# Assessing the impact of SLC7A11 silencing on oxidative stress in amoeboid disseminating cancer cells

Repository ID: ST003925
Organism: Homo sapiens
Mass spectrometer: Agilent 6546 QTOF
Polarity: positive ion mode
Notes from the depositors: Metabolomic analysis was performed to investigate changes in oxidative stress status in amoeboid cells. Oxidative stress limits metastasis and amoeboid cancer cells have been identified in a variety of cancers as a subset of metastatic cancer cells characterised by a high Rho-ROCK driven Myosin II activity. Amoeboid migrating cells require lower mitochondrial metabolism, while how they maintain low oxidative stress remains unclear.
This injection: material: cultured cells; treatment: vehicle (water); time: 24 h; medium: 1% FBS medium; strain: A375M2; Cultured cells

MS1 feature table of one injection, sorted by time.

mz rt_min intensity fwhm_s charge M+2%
143.969 2.85 6.1e3 12 - -
268.947 2.85 5.8e3 10 - -
398.871 2.85 5.7e3 6 - -
140.970 2.87 8.8e3 9 - -
448.869 2.87 7.3e3 10 - -
268.913 2.89 2.5e4 12 - -
138.972 2.89 2.5e4 10 - -
144.946 2.89 1.9e4 11 - -
112.006 2.89 1.9e4 12 - -
220.909 2.89 1.8e4 12 - -
111.009 2.89 1.8e4 12 - -
109.963 2.89 1.4e4 10 - -
130.949 2.89 1.1e4 12 - -
222.941 2.89 8.6e3 10 - -
145.945 2.89 7.5e3 11 - -
139.973 2.89 7.3e3 10 - -
102.951 2.89 6.5e3 14 - -
210.425 2.89 6.4e3 11 - -
222.907 2.89 5.9e3 10 - -
282.892 2.90 2.7e4 14 1 22
142.923 2.90 6.5e3 11 - -
260.893 2.90 6.4e3 13 - -
251.900 2.90 5.9e3 11 - -
334.902 2.92 5.6e3 13 - -
126.127 2.95 2.0e4 5 1 -
310.891 2.95 1.1e4 5 - -
160.180 2.95 7.8e3 6 - -
164.920 2.97 2.9e4 4 - -
582.271 2.97 2.7e4 6 1 -
272.943 2.97 2.1e4 4 1 -
263.145 2.97 1.7e4 6 - -
408.918 2.97 1.1e4 5 - -
288.919 2.97 1.0e4 5 - -
332.873 2.97 9.9e3 5 - -
468.849 2.97 9.5e3 5 - -
340.930 2.97 9.2e3 4 - -
400.860 2.97 8.8e3 4 - -
204.956 2.97 8.8e3 4 - -
680.866 2.97 8.3e3 4 - -
232.907 2.97 7.1e3 4 - -
544.891 2.97 6.6e3 4 - -
612.880 2.97 6.4e3 4 - -
476.906 2.97 6.0e3 5 - -
300.895 2.97 5.8e3 4 - -
748.854 2.99 9.2e3 4 - -
884.829 2.99 7.4e3 4 - -
816.839 2.99 7.0e3 4 - -
604.822 2.99 6.6e3 5 - -
672.810 2.99 6.5e3 4 - -
536.833 2.99 6.1e3 4 - -
876.771 2.99 6.0e3 4 - -
354.867 3.00 3.7e4 4 - -
490.841 3.00 3.0e4 4 - -
264.898 3.00 3.0e4 5 - -
702.861 3.00 2.9e4 4 - -
362.925 3.00 2.9e4 6 - -
242.924 3.00 2.8e4 5 - -
770.848 3.00 2.8e4 4 - -
498.899 3.00 2.8e4 5 - -
838.835 3.00 2.7e4 4 - -
634.873 3.00 2.5e4 4 - -
566.886 3.00 2.5e4 4 - -
158.963 3.00 2.4e4 5 - -
422.854 3.00 2.4e4 4 - -
694.803 3.00 2.2e4 4 - -
558.829 3.00 2.1e4 4 - -
626.816 3.00 2.0e4 4 - -
906.822 3.00 2.0e4 4 - -
762.791 3.00 1.9e4 4 - -
830.777 3.00 1.8e4 4 - -
974.809 3.00 1.4e4 4 - -
898.764 3.00 1.4e4 6 - -
966.751 3.00 1.1e4 4 - -
446.885 3.00 9.1e3 4 - -
332.885 3.00 8.9e3 5 - -
778.762 3.00 8.3e3 4 - -
1042.797 3.00 7.8e3 4 - -
162.950 3.00 7.4e3 5 - -
582.860 3.00 7.0e3 4 - -
718.833 3.00 7.0e3 5 - -
740.798 3.00 7.0e3 4 - -
294.938 3.00 6.9e3 4 - -
854.810 3.00 6.7e3 4 - -
1102.724 3.00 6.5e3 4 - -
914.729 3.00 6.4e3 4 - -
514.874 3.00 6.2e3 4 - -
710.773 3.00 6.2e3 4 - -
944.759 3.00 6.1e3 4 - -
378.899 3.00 6.0e3 4 - -
990.780 3.00 5.9e3 4 - -
1110.783 3.00 5.5e3 4 - -
254.898 3.04 3.7e4 4 - -
202.885 3.04 6.8e3 5 - -
328.851 3.05 2.2e4 4 - -
288.859 3.05 2.1e4 4 - -
306.870 3.05 1.5e4 4 - -
180.903 3.05 9.9e3 5 - -
312.857 3.05 5.8e3 5 - -
244.870 3.07 9.4e3 4 - -
254.823 3.17 5.5e3 4 - -
